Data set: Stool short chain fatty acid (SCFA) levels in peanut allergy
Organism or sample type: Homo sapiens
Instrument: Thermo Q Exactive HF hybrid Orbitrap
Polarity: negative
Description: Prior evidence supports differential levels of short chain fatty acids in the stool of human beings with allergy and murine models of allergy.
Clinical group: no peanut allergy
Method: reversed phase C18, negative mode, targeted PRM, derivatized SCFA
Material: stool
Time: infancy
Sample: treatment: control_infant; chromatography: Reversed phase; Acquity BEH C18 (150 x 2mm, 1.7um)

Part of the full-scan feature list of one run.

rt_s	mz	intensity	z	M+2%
301	329.8387	5.0e3	-	-
301	171.8311	1.0e4	-	-
301	198.8852	7.4e3	-	-
301	433.8372	6.6e3	-	-
301	242.8748	6.3e3	-	-
301	173.1176	6.2e3	-	-
301	154.0137	5.6e3	-	-
301	203.0921	5.5e3	-	-
302	184.8953	7.0e3	-	-
302	181.0159	9.2e3	-	-
302	207.9842	7.6e3	-	-
302	244.9854	7.2e3	-	-
302	384.8942	5.7e3	-	-
302	212.8866	5.1e3	-	-
302	160.9135	8.6e3	-	-
302	287.9162	7.8e3	-	-
302	168.9480	7.8e3	-	-
302	319.8882	6.7e3	-	-
302	171.9404	6.0e3	-	-
302	219.8452	5.8e3	-	-
302	317.9224	5.1e3	-	-
302	364.8782	4.9e3	-	-
302	179.0344	4.8e3	-	-
302	180.9296	1.1e4	-	-
302	290.8737	9.4e3	-	-
302	226.9000	7.7e3	-	-
302	162.9117	6.9e3	-	-
302	199.0971	5.8e3	-	-
303	259.8163	9.0e3	-	-
303	222.9108	7.8e3	-	-
303	355.8938	6.9e3	-	-
303	234.9341	5.4e3	-	-
303	357.0822	5.3e3	-	-
303	217.1079	5.3e3	-	-
303	269.9063	7.9e3	-	-
303	284.9067	5.9e3	-	-
303	200.1287	5.7e3	-	-
303	227.0923	5.7e3	-	-
303	195.9066	5.4e3	-	-
303	183.9128	5.0e3	-	-
303	235.8621	1.3e4	-	-
303	166.9605	6.8e3	-	-
303	284.9162	6.4e3	-	-
303	423.8433	5.9e3	-	-
303	195.9675	4.8e3	-	-
304	216.0129	8.7e3	-	-
304	159.8860	5.5e3	-	-
304	228.9939	5.1e3	-	-
304	384.8629	5.0e3	-	-
304	295.9055	6.4e3	-	-
304	267.9239	6.1e3	-	-
304	173.0449	5.8e3	-	-
304	405.8766	6.2e3	-	-
304	231.8711	5.1e3	-	-
304	164.8353	4.8e3	-	-
305	172.8295	5.5e3	-	-
305	190.0140	1.5e4	-	-
305	202.9605	4.9e3	-	-
305	216.8889	6.5e3	-	-
305	200.9190	6.4e3	-	-
306	171.8313	1.0e4	-	-
306	160.9142	8.8e3	-	-
306	224.8827	8.5e3	-	-
306	207.0508	7.8e3	-	-
306	231.0873	5.9e3	-	-
306	306.8590	5.7e3	-	-
306	173.1176	5.5e3	-	-
306	201.1127	5.0e3	-	-
306	235.8612	1.3e4	-	-
306	345.9020	7.4e3	-	-
306	156.9867	5.9e3	-	-
306	398.8869	5.8e3	-	-
306	163.0393	5.4e3	-	-
306	203.0920	5.4e3	-	-
306	174.9138	1.5e4	-	-
306	384.8941	6.7e3	-	-
306	283.9295	6.2e3	-	-
306	217.1078	5.8e3	-	-
307	359.8623	4.8e3	-	-
307	365.8894	9.9e3	-	-
307	377.8441	6.5e3	-	-
307	179.9805	6.3e3	-	-
307	335.8967	5.5e3	-	-
307	272.8805	5.4e3	-	-
307	256.9207	6.6e3	-	-
307	242.8873	6.1e3	-	-
307	186.8875	5.3e3	-	-
307	242.8998	4.9e3	-	-
308	168.9480	7.7e3	-	-
308	387.8759	7.1e3	-	-
308	176.9000	6.2e3	-	-
308	379.9223	6.1e3	-	-
308	165.9299	5.7e3	-	-
308	259.9096	5.6e3	-	-
308	255.9510	5.4e3	-	-
308	312.9356	5.2e3	-	-
308	242.8750	4.9e3	-	-
308	237.9075	4.8e3	-	-
308	171.8313	9.3e3	-	-
308	198.8849	7.6e3	-	-
